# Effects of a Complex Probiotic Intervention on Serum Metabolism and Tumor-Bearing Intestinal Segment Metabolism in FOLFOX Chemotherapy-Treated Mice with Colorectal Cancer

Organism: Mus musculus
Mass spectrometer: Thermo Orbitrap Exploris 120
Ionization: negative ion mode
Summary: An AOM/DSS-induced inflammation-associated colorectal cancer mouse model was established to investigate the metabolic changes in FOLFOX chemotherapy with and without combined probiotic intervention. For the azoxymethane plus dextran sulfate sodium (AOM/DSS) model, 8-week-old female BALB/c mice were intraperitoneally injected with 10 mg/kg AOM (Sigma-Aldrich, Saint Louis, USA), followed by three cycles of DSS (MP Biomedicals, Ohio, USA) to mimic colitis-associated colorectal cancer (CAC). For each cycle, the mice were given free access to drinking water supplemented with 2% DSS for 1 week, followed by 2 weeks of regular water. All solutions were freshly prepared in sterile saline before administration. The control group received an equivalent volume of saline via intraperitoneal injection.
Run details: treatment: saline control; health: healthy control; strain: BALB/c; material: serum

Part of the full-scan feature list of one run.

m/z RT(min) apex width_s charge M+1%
1077.707 1.97 5.9e6 4 1 54
855.498 1.97 2.0e6 2 - -
578.344 1.98 2.8e8 5 1 31
1073.673 1.98 3.0e7 3 1 55
524.276 1.98 2.4e7 3 1 30
581.319 1.98 6.1e6 4 1 22
875.560 1.98 4.5e6 3 - -
297.096 1.98 3.2e6 3 1 25
554.344 1.99 5.3e8 4 1 30
861.545 1.99 2.4e8 3 1 48
1049.674 1.99 3.7e7 3 1 55
500.276 1.99 3.6e7 3 1 29
530.299 1.99 2.9e7 5 1 26
95.839 1.99 4.8e6 3 - -
95.503 1.99 3.2e6 3 - -
1019.604 1.99 2.5e6 3 1 63
480.307 2.00 3.8e7 4 1 24
847.529 2.00 1.2e7 3 1 52
557.319 2.00 1.1e7 5 1 30
1025.628 2.00 5.0e6 4 1 54
995.605 2.00 3.9e6 3 1 55
833.514 2.01 1.2e8 3 1 50
478.292 2.01 1.5e7 3 1 27
552.328 2.01 1.0e7 3 1 27
540.328 2.01 6.3e6 4 1 28
975.635 2.01 3.1e6 3 1 58
92.724 2.01 2.3e6 2 - -
636.345 2.01 2.3e6 4 1 29
566.380 2.01 1.8e6 4 1 43
973.619 2.02 2.2e6 3 1 48
476.276 2.03 6.4e7 3 1 26
540.364 2.03 5.2e6 3 1 32
971.605 2.03 4.1e6 3 1 53
526.312 2.03 2.1e6 3 1 29
452.276 2.04 3.7e7 3 1 23
584.354 2.04 1.9e7 4 1 30
608.354 2.04 4.1e6 5 1 32
92.034 2.04 1.9e6 2 - -
570.375 2.05 4.5e6 3 1 32
89.020 2.05 4.1e6 4 - -
